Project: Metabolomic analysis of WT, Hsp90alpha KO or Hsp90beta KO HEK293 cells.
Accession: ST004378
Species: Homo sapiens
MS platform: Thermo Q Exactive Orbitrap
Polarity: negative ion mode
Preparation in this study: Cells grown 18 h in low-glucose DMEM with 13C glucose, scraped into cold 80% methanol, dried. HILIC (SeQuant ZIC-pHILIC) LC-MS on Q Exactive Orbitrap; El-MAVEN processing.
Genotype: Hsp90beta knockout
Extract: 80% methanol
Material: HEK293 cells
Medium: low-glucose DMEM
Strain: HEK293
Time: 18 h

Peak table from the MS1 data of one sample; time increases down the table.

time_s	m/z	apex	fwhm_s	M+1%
666	177.034	6.3e4	18	-
666	128.045	3.5e4	13	-
667	288.066	2.6e5	16	-
667	102.020	2.0e5	14	-
667	399.261	1.6e5	7	-
667	304.061	1.5e5	16	-
667	171.066	1.3e5	11	-
667	338.066	1.2e5	40	-
667	161.036	7.5e4	40	-
667	185.057	7.0e4	8	-
667	723.564	6.8e4	6	-
667	228.099	6.0e4	7	-
667	121.031	5.2e4	35	-
667	300.087	4.0e4	9	-
667	135.020	3.3e4	14	-
668	150.125	1.2e5	5	-
668	305.069	1.2e5	7	-
668	653.145	7.8e4	14	-
670	979.317	3.4e5	13	38
670	306.100	3.4e5	14	-
670	306.042	1.1e5	8	-
670	273.092	8.8e4	13	-
670	127.004	8.3e4	12	-
670	329.061	8.3e4	8	-
670	108.867	7.9e4	5	-
670	91.031	7.9e4	7	-
670	145.087	7.0e4	36	-
671	196.054	1.4e5	13	-
671	254.078	1.3e5	11	-
671	554.118	1.1e5	7	-
671	818.221	9.1e4	9	-
671	156.912	8.1e4	7	-
671	140.072	6.8e4	16	-
671	164.035	6.8e4	7	-
671	87.045	3.3e4	18	-
672	127.020	1.6e5	8	-
672	819.274	1.2e5	9	-
672	187.098	9.1e4	20	-
672	431.091	8.9e4	14	-
672	179.035	8.5e4	15	-
672	301.081	7.3e4	16	-
672	280.103	7.3e4	11	-
672	210.088	3.5e4	13	-
673	365.088	2.0e5	13	-
673	85.203	1.9e5	8	-
673	548.155	1.5e5	9	-
673	99.020	1.4e5	50	-
673	125.036	1.1e5	6	-
673	250.093	1.1e5	14	-
673	155.071	9.5e4	9	-
673	367.085	9.0e4	8	-
674	122.025	2.0e5	116	-
674	635.147	1.5e5	15	-
674	331.072	1.3e5	16	-
674	128.040	1.2e5	28	-
674	94.972	1.1e5	51	-
674	123.020	1.1e5	11	-
674	307.061	9.6e4	14	-
674	184.038	8.4e4	11	-
674	133.014	8.1e4	24	-
675	146.035	3.4e5	14	-
675	156.066	1.2e5	14	-
675	80.252	1.1e5	5	-
675	80.250	7.9e4	7	-
675	244.014	5.7e4	9	-
675	84.760	4.7e4	11	-
675	76.144	4.4e4	9	-
677	80.249	5.4e4	9	-
677	381.798	4.9e4	7	-
677	129.033	4.5e4	33	-
678	154.015	1.8e5	105	-
678	178.044	1.4e5	22	-
678	403.060	1.2e5	20	-
678	166.026	1.2e5	13	-
678	343.091	1.0e5	9	-
678	89.026	6.1e4	7	-
678	157.062	5.7e4	31	-
679	314.119	2.8e5	11	-
679	99.009	2.0e5	66	-
679	193.035	1.7e5	20	-
679	81.125	1.6e5	6	-
679	81.127	1.4e5	12	-
679	164.035	8.6e4	15	-
680	146.026	3.4e5	8	-
680	229.083	3.3e5	14	-
680	228.049	2.8e5	15	-
680	475.111	2.2e5	16	-
680	416.141	1.7e5	12	-
680	511.124	1.2e5	16	-
680	151.040	1.2e5	12	-
680	427.088	4.7e4	22	-
680	277.050	4.0e4	20	-
680	139.999	3.0e4	25	-
680	80.715	2.7e4	6	-
681	659.236	2.0e5	15	-
681	148.046	1.6e5	6	-
681	593.146	1.5e5	9	-
681	81.128	1.5e5	5	-
681	199.039	1.2e5	9	-
681	337.016	1.1e5	8	-
